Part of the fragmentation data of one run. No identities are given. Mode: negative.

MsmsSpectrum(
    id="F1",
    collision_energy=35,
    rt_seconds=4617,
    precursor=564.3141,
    m_z=np.array([269.049, 270.186, 271.152, 312.244, 414.187, 431.355, 432.355, 444.511, 446.708, 468.264, 503.817, 504.532, 520.245, 527.249, 533.405, 546.435, 547.264, 550.414]),
    relInt=np.array([32, 28, 3, 5, 2, 3, 10, 3, 2, 2, 48, 100, 4, 4, 4, 3, 8, 3])
)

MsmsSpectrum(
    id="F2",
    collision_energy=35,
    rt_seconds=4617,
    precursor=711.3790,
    m_z=np.array([309.103, 343.103, 380.370, 397.123, 435.165, 441.510, 473.447, 525.544, 534.353, 559.352, 572.576, 579.379, 665.290, 677.528, 691.340, 693.539]),
    relInt=np.array([4, 3, 4, 3, 2, 5, 2, 3, 9, 10, 3, 5, 100, 3, 2, 7])
)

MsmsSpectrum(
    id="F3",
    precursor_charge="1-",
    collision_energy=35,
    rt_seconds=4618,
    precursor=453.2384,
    m_z=np.array([349.400, 385.095, 407.358, 409.443, 435.073]),
    relInt=np.array([2, 2, 100, 3, 8])
)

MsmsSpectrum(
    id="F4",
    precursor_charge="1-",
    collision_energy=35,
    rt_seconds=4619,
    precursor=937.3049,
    m_z=np.array([445.440, 447.493, 460.745, 461.412, 489.119, 503.158, 581.281, 608.966, 611.228, 623.385, 625.230, 639.355, 653.116, 679.343, 681.445, 745.265, 773.139, 780.023, 798.033, 799.251, 808.123, 817.179, 868.311, 877.772, 893.471]),
    relInt=np.array([3, 2, 5, 11, 2, 2, 4, 6, 5, 6, 100, 5, 4, 18, 2, 20, 48, 4, 13, 18, 4, 51, 3, 3, 5])
)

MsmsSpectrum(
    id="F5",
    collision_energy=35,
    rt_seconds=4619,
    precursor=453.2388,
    m_z=np.array([391.377, 407.413, 409.092, 435.223]),
    relInt=np.array([3, 100, 4, 5])
)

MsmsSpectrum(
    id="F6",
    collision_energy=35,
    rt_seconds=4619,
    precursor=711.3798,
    m_z=np.array([267.149, 281.241, 296.283, 397.138, 400.383, 434.273, 470.773, 493.291, 494.525, 517.328, 535.116, 600.709, 639.225, 642.806, 644.341, 665.371, 667.208, 668.947, 675.397, 679.058, 691.097, 693.475, 696.157, 702.255, 704.123]),
    relInt=np.array([2, 8, 4, 8, 3, 4, 6, 2, 2, 5, 4, 3, 4, 5, 4, 100, 3, 3, 3, 2, 3, 21, 5, 3, 8])
)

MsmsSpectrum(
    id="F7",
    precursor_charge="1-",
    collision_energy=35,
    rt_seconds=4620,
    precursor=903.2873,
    m_z=np.array([308.282, 319.218, 336.147, 351.200, 353.147, 470.065, 570.786, 625.734, 699.669, 727.712, 731.402, 772.421, 788.533, 799.579, 805.354, 843.541, 858.392, 864.291, 880.320, 884.683, 894.175]),
    relInt=np.array([3, 4, 16, 100, 3, 3, 3, 4, 2, 6, 6, 2, 3, 9, 4, 35, 7, 4, 4, 3, 16])
)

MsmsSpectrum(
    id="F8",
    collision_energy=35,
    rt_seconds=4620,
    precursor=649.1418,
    m_z=np.array([255.118, 309.224, 493.309, 503.962, 504.571, 521.611, 543.336, 561.391, 565.214, 583.080, 585.159, 593.952, 595.856, 602.674, 603.379, 605.296, 612.477, 613.405, 616.477, 617.413, 631.449, 634.260]),
    relInt=np.array([2, 2, 2, 5, 2, 4, 6, 3, 2, 10, 2, 4, 10, 11, 3, 100, 10, 6, 3, 4, 8, 5])
)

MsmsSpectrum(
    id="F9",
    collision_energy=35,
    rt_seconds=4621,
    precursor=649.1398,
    m_z=np.array([335.131, 367.720, 393.281, 486.246, 497.259, 504.358, 511.314, 535.211, 545.557, 549.547, 564.808, 575.513, 577.593, 589.560, 603.109, 603.825, 605.336, 606.484, 613.044, 616.936, 621.626, 631.522]),
    relInt=np.array([2, 2, 3, 3, 2, 6, 4, 5, 3, 2, 3, 7, 4, 2, 8, 7, 100, 4, 2, 3, 5, 8])
)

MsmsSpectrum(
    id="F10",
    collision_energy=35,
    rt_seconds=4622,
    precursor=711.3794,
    m_z=np.array([309.251, 354.038, 373.191, 387.206, 420.035, 429.277, 433.370, 435.228, 438.505, 451.370, 492.569, 493.366, 517.225, 537.050, 555.644, 563.248, 573.148, 590.699, 593.429, 612.167, 661.733, 665.277, 672.922, 693.529, 697.726]),
    relInt=np.array([5, 2, 3, 5, 3, 3, 14, 4, 2, 4, 3, 2, 5, 4, 2, 3, 2, 4, 4, 3, 3, 100, 26, 16, 4])
)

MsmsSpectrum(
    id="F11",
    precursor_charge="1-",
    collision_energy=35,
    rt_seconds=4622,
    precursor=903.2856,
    m_z=np.array([264.982, 274.876, 292.006, 292.970, 303.281, 304.075, 336.181, 351.162, 385.329, 478.278, 479.191, 494.328, 515.289, 551.454, 635.693, 649.330, 670.526, 727.461, 747.142, 783.207, 795.229, 843.218, 859.142, 866.931, 873.486, 885.572]),
    relInt=np.array([4, 3, 8, 17, 4, 2, 12, 100, 2, 3, 7, 13, 4, 13, 7, 5, 6, 25, 7, 6, 4, 8, 9, 28, 14, 5])
)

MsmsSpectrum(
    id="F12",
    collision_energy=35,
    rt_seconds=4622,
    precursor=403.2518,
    m_z=np.array([169.004, 194.191, 194.902, 207.118, 228.970, 243.010, 269.196, 273.182, 287.145, 288.858, 297.080, 303.225, 315.389, 321.122, 330.944, 339.269, 341.373, 357.306, 359.296, 367.294, 369.141, 374.431, 375.957, 385.284, 386.196]),
    relInt=np.array([5, 2, 2, 3, 3, 4, 3, 15, 4, 3, 4, 3, 14, 4, 3, 100, 4, 78, 83, 10, 2, 2, 5, 38, 4])
)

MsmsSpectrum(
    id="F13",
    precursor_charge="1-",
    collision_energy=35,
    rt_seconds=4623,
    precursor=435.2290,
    m_z=np.array([267.219, 275.330, 283.149, 307.305, 358.405, 359.390, 373.222, 389.071, 391.373, 403.142, 417.337]),
    relInt=np.array([4, 5, 8, 9, 3, 100, 2, 2, 93, 12, 3])
)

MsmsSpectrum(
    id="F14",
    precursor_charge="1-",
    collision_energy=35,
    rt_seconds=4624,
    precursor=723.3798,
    m_z=np.array([392.327, 393.407, 398.127, 415.381, 493.434, 499.461, 570.332, 581.302, 614.991, 621.565, 651.145, 663.648, 664.384, 677.197, 678.425, 679.492, 680.149, 686.229, 695.779, 697.601, 706.750, 707.447]),
    relInt=np.array([4, 7, 4, 2, 5, 6, 4, 5, 9, 3, 4, 4, 6, 100, 87, 9, 9, 5, 3, 3, 8, 3])
)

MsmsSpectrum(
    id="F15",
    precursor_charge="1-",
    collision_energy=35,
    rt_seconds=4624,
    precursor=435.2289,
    m_z=np.array([241.025, 267.261, 275.179, 283.147, 307.241, 359.253, 373.225, 391.275, 403.342, 417.402]),
    relInt=np.array([2, 4, 2, 5, 9, 100, 3, 97, 9, 4])
)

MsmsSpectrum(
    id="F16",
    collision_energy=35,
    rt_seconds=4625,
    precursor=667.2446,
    m_z=np.array([239.104, 249.311, 257.042, 291.068, 293.212, 309.273, 325.085, 329.343, 337.232, 354.769, 363.418, 371.108, 373.066, 389.148, 391.446, 407.240, 425.206, 529.301, 547.521, 551.304, 579.344, 604.997, 623.022, 623.686, 631.259, 635.006, 649.180, 661.254]),
    relInt=np.array([4, 3, 9, 4, 4, 8, 4, 3, 16, 3, 4, 5, 3, 69, 6, 100, 82, 11, 6, 3, 3, 3, 2, 6, 13, 8, 56, 3])
)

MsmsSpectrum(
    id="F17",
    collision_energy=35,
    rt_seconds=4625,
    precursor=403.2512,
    m_z=np.array([125.093, 135.095, 193.101, 210.961, 218.899, 231.257, 239.207, 251.148, 273.169, 275.137, 289.267, 339.399, 341.413, 345.400, 353.300, 357.154, 359.328, 361.419, 367.138, 373.291, 375.256, 385.289, 387.301]),
    relInt=np.array([2, 2, 4, 3, 3, 7, 2, 5, 10, 3, 8, 93, 10, 6, 2, 96, 100, 2, 8, 6, 10, 32, 6])
)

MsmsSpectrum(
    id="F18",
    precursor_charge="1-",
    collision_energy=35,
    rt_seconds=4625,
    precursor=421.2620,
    m_z=np.array([160.069, 187.119, 216.950, 239.053, 251.914, 263.201, 267.101, 273.169, 274.990, 301.223, 313.167, 317.372, 321.220, 323.385, 325.236, 330.778, 339.393, 341.132, 343.268, 345.090, 349.011, 357.389, 359.311, 363.010, 375.238, 377.268, 403.364, 404.370]),
    relInt=np.array([8, 4, 9, 5, 6, 10, 5, 7, 5, 5, 12, 72, 15, 11, 79, 7, 53, 8, 31, 9, 4, 100, 12, 8, 53, 61, 30, 5])
)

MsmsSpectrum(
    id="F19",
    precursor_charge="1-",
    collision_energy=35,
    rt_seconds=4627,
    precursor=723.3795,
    m_z=np.array([269.232, 323.218, 325.285, 332.024, 333.314, 345.707, 367.252, 393.350, 397.236, 407.435, 415.450, 416.399, 423.952, 532.213, 584.492, 594.343, 615.138, 623.395, 628.655, 661.861, 663.288, 677.125, 678.325, 680.027, 681.004, 693.508, 694.311, 705.516]),
    relInt=np.array([3, 3, 9, 3, 2, 3, 3, 2, 12, 3, 8, 2, 4, 8, 3, 2, 5, 2, 3, 4, 4, 30, 100, 2, 4, 2, 4, 7])
)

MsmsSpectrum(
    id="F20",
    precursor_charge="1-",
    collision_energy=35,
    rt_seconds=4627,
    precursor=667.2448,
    m_z=np.array([245.194, 257.175, 275.117, 287.218, 291.219, 293.215, 309.062, 313.112, 319.056, 337.144, 355.228, 359.411, 365.112, 369.908, 371.008, 373.206, 389.147, 391.111, 407.176, 425.118, 529.364, 547.174, 551.161, 575.556, 576.969, 597.227, 630.853, 649.207]),
    relInt=np.array([4, 7, 5, 5, 12, 3, 11, 3, 3, 21, 13, 3, 3, 2, 17, 4, 98, 4, 100, 84, 7, 4, 7, 3, 4, 4, 7, 71])
)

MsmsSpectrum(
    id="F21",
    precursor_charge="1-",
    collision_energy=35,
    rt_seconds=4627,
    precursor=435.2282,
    m_z=np.array([241.056, 267.202, 275.243, 283.183, 307.226, 359.328, 391.313, 403.263, 417.377]),
    relInt=np.array([3, 2, 3, 6, 9, 100, 75, 8, 3])
)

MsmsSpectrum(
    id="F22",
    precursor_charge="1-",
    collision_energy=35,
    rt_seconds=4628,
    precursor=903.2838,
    m_z=np.array([308.103, 309.269, 336.187, 339.202, 351.293, 445.167, 473.433, 521.473, 551.431, 583.503, 608.118, 656.907, 659.553, 721.075, 727.308, 769.526, 781.274, 785.010, 812.921, 831.126, 843.320, 858.270, 859.161, 866.523, 867.521, 870.927, 885.554, 889.775]),
    relInt=np.array([14, 11, 38, 4, 100, 22, 8, 5, 7, 10, 16, 14, 5, 14, 6, 5, 4, 24, 21, 19, 7, 9, 9, 12, 15, 7, 11, 15])
)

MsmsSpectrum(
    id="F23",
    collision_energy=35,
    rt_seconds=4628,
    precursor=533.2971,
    m_z=np.array([251.295, 253.295, 365.253, 415.402, 419.246, 433.411, 471.666, 487.214, 489.482, 497.350, 515.272, 515.980, 518.379]),
    relInt=np.array([34, 6, 2, 3, 3, 5, 2, 100, 6, 12, 6, 2, 3])
)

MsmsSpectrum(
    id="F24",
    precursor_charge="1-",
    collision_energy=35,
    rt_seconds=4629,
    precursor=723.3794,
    m_z=np.array([306.943, 348.383, 394.217, 397.204, 398.340, 474.319, 594.660, 627.950, 636.651, 642.502, 650.569, 651.688, 677.345, 678.333, 701.683, 709.538]),
    relInt=np.array([2, 2, 4, 4, 3, 2, 3, 4, 7, 7, 2, 3, 100, 99, 3, 2])
)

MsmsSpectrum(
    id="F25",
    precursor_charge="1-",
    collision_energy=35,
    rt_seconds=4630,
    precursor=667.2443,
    m_z=np.array([239.207, 256.966, 275.066, 291.138, 309.171, 310.991, 319.157, 325.266, 329.135, 336.300, 337.092, 343.094, 355.173, 371.155, 373.162, 388.001, 389.096, 391.275, 407.091, 425.248, 550.894, 587.229, 616.733, 622.264, 623.415, 631.225, 648.317, 649.293]),
    relInt=np.array([4, 12, 3, 16, 10, 7, 7, 4, 3, 2, 13, 2, 9, 9, 3, 4, 97, 5, 100, 81, 4, 3, 3, 3, 2, 6, 4, 82])
)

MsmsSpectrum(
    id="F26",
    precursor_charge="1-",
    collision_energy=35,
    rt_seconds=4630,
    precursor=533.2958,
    m_z=np.array([251.315, 253.166, 381.368, 413.120, 415.210, 487.256, 491.315, 497.505, 498.284, 499.754, 503.315, 515.315, 516.401]),
    relInt=np.array([50, 6, 2, 2, 2, 100, 5, 9, 5, 3, 6, 7, 4])
)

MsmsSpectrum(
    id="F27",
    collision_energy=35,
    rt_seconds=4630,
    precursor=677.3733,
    m_z=np.array([234.974, 279.288, 287.025, 305.067, 335.229, 397.235, 415.310, 511.196, 531.981, 563.326, 574.966, 633.236, 659.235]),
    relInt=np.array([5, 7, 5, 3, 2, 100, 33, 3, 2, 2, 3, 5, 7])
)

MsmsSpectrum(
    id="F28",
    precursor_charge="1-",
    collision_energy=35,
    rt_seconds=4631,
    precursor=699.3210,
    m_z=np.array([213.149, 257.204, 275.172, 290.932, 309.142, 310.348, 341.280, 388.060, 393.401, 447.342, 505.445, 517.583, 529.412, 555.509, 573.354, 614.224, 634.359, 639.401, 640.222, 652.479, 653.246, 657.807, 669.709, 676.878, 681.235, 681.942, 683.019, 691.128]),
    relInt=np.array([8, 18, 16, 4, 100, 3, 3, 7, 7, 5, 9, 2, 3, 2, 13, 5, 10, 6, 3, 8, 4, 4, 2, 4, 27, 4, 7, 8])
)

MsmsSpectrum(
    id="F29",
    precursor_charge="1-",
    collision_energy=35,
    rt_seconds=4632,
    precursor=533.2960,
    m_z=np.array([251.315, 253.118, 303.233, 487.161, 497.230, 515.324]),
    relInt=np.array([64, 5, 2, 100, 4, 4])
)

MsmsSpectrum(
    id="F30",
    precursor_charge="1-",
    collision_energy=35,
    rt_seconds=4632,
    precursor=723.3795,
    m_z=np.array([232.958, 264.044, 308.273, 351.426, 355.159, 366.194, 367.250, 368.989, 381.214, 397.114, 399.388, 411.252, 459.221, 492.171, 507.312, 545.194, 554.096, 589.301, 594.586, 665.319, 678.113, 679.233, 679.953, 681.358, 682.071, 689.181, 696.307, 706.659]),
    relInt=np.array([3, 4, 6, 5, 6, 36, 57, 3, 5, 7, 8, 25, 4, 4, 4, 3, 5, 11, 4, 9, 100, 80, 7, 22, 3, 3, 4, 9])
)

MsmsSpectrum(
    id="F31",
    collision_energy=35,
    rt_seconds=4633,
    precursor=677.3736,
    m_z=np.array([235.121, 287.194, 305.235, 397.255, 415.344, 596.917]),
    relInt=np.array([9, 5, 6, 100, 37, 4])
)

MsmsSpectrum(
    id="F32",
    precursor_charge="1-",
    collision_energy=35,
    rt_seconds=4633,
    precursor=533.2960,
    m_z=np.array([235.009, 243.015, 244.006, 252.207, 253.861, 343.327, 364.450, 378.021, 384.308, 472.520, 487.201, 488.243, 496.263, 497.806, 498.573, 499.374, 516.384]),
    relInt=np.array([2, 3, 3, 29, 5, 4, 4, 2, 2, 3, 7, 100, 8, 9, 5, 2, 10])
)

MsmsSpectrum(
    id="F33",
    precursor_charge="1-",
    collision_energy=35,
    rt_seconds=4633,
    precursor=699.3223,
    m_z=np.array([274.264, 275.032, 279.195, 290.274, 291.119, 308.141, 309.190, 311.166, 353.221, 437.751, 440.996, 503.444, 523.248, 556.975, 571.406, 574.979, 576.387, 580.451, 581.285, 610.216, 621.593, 652.320, 655.251, 681.240, 684.241]),
    relInt=np.array([2, 16, 5, 2, 32, 8, 100, 4, 4, 7, 3, 2, 4, 2, 5, 6, 5, 3, 4, 7, 7, 5, 15, 17, 9])
)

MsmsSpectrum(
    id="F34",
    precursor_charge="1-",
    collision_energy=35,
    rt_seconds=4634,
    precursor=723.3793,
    m_z=np.array([305.040, 307.029, 308.250, 309.267, 367.162, 381.295, 394.321, 399.226, 411.258, 455.263, 589.178, 637.260, 676.971, 678.268, 679.314, 681.346, 682.177, 707.001, 709.789]),
    relInt=np.array([2, 3, 5, 3, 28, 5, 2, 4, 14, 2, 31, 3, 8, 34, 100, 24, 2, 7, 4])
)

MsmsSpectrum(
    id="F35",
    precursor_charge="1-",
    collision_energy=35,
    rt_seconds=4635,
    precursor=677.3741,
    m_z=np.array([235.070, 279.116, 287.105, 305.103, 397.168, 415.213, 631.130, 633.352]),
    relInt=np.array([6, 5, 3, 3, 100, 31, 2, 4])
)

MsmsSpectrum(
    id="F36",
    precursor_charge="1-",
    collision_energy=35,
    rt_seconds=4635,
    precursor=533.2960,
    m_z=np.array([253.204, 254.128, 384.994, 488.099, 496.387, 498.246, 516.410]),
    relInt=np.array([3, 4, 2, 100, 4, 5, 4])
)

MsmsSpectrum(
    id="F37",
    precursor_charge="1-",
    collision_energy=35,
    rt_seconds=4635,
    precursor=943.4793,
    m_z=np.array([309.095, 615.465, 663.295, 710.813, 787.893, 874.543, 899.348, 907.597, 924.915, 925.595, 926.986]),
    relInt=np.array([39, 4, 2, 3, 4, 2, 2, 5, 14, 100, 5])
)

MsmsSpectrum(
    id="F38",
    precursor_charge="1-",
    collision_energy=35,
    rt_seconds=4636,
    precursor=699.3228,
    m_z=np.array([256.210, 257.143, 275.259, 291.110, 293.337, 308.988, 323.071, 388.922, 419.222, 420.347, 439.862, 517.289, 518.973, 520.452, 567.618, 570.709, 625.852, 639.199, 653.002, 655.297, 661.617, 667.282, 670.367, 679.979, 697.210]),
    relInt=np.array([2, 16, 2, 3, 4, 100, 3, 2, 5, 3, 5, 9, 6, 4, 6, 5, 3, 6, 11, 4, 2, 3, 5, 2, 2])
)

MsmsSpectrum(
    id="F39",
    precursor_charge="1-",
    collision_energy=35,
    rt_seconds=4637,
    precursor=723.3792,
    m_z=np.array([233.114, 322.078, 335.159, 339.330, 367.268, 381.122, 397.280, 398.223, 399.336, 410.973, 416.733, 431.317, 449.208, 531.037, 558.028, 589.194, 678.300, 679.397, 681.527, 693.111, 706.040, 706.964, 711.465]),
    relInt=np.array([4, 2, 3, 2, 35, 4, 7, 3, 6, 14, 2, 2, 3, 2, 3, 23, 100, 68, 20, 10, 6, 3, 7])
)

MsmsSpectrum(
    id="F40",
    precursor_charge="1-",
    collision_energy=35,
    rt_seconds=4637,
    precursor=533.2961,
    m_z=np.array([245.811, 251.180, 252.246, 253.240, 487.289, 488.163, 496.168, 498.163]),
    relInt=np.array([2, 25, 52, 7, 13, 100, 4, 6])
)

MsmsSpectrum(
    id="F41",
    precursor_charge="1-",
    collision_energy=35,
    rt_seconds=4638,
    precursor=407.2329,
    m_z=np.array([313.328, 329.324, 331.369, 343.361, 356.753, 357.415, 361.307, 375.294, 389.297]),
    relInt=np.array([10, 3, 2, 4, 2, 20, 6, 4, 100])
)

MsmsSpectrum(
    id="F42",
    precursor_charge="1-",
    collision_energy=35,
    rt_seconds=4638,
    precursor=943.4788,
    m_z=np.array([275.063, 309.229, 599.171, 684.498, 697.473, 701.360, 754.277, 788.022, 874.638, 883.764, 924.593, 925.515, 926.737]),
    relInt=np.array([3, 32, 3, 3, 4, 2, 3, 3, 2, 3, 7, 100, 3])
)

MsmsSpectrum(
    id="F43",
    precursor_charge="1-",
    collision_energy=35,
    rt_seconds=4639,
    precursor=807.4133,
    m_z=np.array([318.929, 344.101, 356.235, 397.224, 415.411, 423.397, 476.416, 531.053, 549.056, 603.490, 605.847, 625.592, 641.238, 643.513, 652.278, 659.285, 677.464, 678.308, 687.809, 718.224, 728.195, 731.170, 760.883, 761.527, 763.416, 773.278, 788.942, 789.555]),
    relInt=np.array([7, 3, 5, 32, 4, 3, 4, 8, 4, 5, 12, 6, 19, 5, 10, 6, 100, 13, 10, 16, 8, 4, 97, 8, 16, 4, 13, 5])
)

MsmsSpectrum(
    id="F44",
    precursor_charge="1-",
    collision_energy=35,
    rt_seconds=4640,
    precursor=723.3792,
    m_z=np.array([397.267, 415.377, 677.228]),
    relInt=np.array([10, 2, 100])
)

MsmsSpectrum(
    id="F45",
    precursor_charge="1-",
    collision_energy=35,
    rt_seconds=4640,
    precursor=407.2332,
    m_z=np.array([313.261, 329.407, 331.362, 343.283, 357.310, 361.288, 375.376, 388.682, 389.316]),
    relInt=np.array([8, 5, 3, 7, 23, 7, 5, 6, 100])
)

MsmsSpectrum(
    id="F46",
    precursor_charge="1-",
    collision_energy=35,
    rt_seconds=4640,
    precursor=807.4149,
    m_z=np.array([291.271, 330.368, 363.716, 397.324, 398.185, 415.187, 433.185, 463.198, 464.443, 471.289, 476.383, 525.093, 549.474, 577.621, 603.071, 605.201, 643.341, 659.749, 677.241, 689.271, 723.809, 739.379, 760.728, 761.569, 763.702, 789.172, 789.913, 792.012]),
    relInt=np.array([13, 9, 7, 57, 9, 9, 5, 9, 5, 7, 8, 9, 17, 5, 5, 15, 20, 8, 100, 13, 11, 5, 45, 7, 10, 38, 24, 5])
)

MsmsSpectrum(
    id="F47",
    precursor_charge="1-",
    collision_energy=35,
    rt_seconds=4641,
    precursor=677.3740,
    m_z=np.array([235.157, 279.200, 288.142, 305.948, 323.371, 397.284, 398.331, 415.253, 416.338, 454.274, 509.139, 539.461, 600.794, 631.591, 632.622, 640.619, 646.559, 660.141]),
    relInt=np.array([7, 2, 5, 9, 2, 100, 34, 34, 15, 2, 7, 2, 2, 6, 3, 7, 3, 3])
)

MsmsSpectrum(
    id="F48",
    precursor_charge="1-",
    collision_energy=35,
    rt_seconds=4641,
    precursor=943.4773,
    m_z=np.array([291.092, 309.200, 547.453, 615.678, 627.727, 633.433, 659.381, 766.047, 799.854, 804.525, 813.649, 883.506, 888.714, 925.492]),
    relInt=np.array([6, 35, 6, 6, 2, 5, 4, 8, 8, 3, 4, 4, 3, 100])
)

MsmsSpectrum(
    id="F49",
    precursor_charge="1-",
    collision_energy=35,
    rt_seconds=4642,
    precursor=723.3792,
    m_z=np.array([397.221, 676.638, 677.246]),
    relInt=np.array([8, 3, 100])
)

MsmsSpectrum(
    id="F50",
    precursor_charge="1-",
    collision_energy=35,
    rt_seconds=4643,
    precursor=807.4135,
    m_z=np.array([305.352, 341.199, 397.224, 415.430, 417.465, 427.464, 495.487, 529.303, 530.562, 567.448, 577.288, 617.350, 634.971, 651.430, 663.511, 669.123, 676.758, 677.390, 678.299, 721.827, 739.276, 760.949, 761.751, 763.463, 771.325, 786.662, 788.709, 789.731]),
    relInt=np.array([5, 5, 22, 26, 41, 14, 26, 14, 30, 6, 6, 6, 9, 17, 13, 8, 9, 100, 14, 9, 10, 77, 6, 36, 6, 25, 23, 18])
)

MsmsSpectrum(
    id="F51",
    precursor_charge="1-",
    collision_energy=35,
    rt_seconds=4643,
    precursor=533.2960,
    m_z=np.array([251.156, 252.318, 255.219, 439.335, 445.415, 446.807, 452.303, 475.473, 479.066, 488.690, 489.336, 491.266, 492.058, 497.382, 499.087, 503.235, 508.284, 517.083]),
    relInt=np.array([27, 22, 4, 2, 2, 3, 2, 3, 4, 13, 100, 9, 3, 3, 11, 3, 4, 8])
)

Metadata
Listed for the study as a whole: Petroselinum crispum, blank sample
Acquired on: LTQ-FT (Thermo Fisher Scientific)
Run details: tissue: root; cultivar: Paramount; treatment: cultivation shelf grown, 15N labeled; organism: Petroselinum crispum
Dataset: LC-MS analysis of parsley
Repository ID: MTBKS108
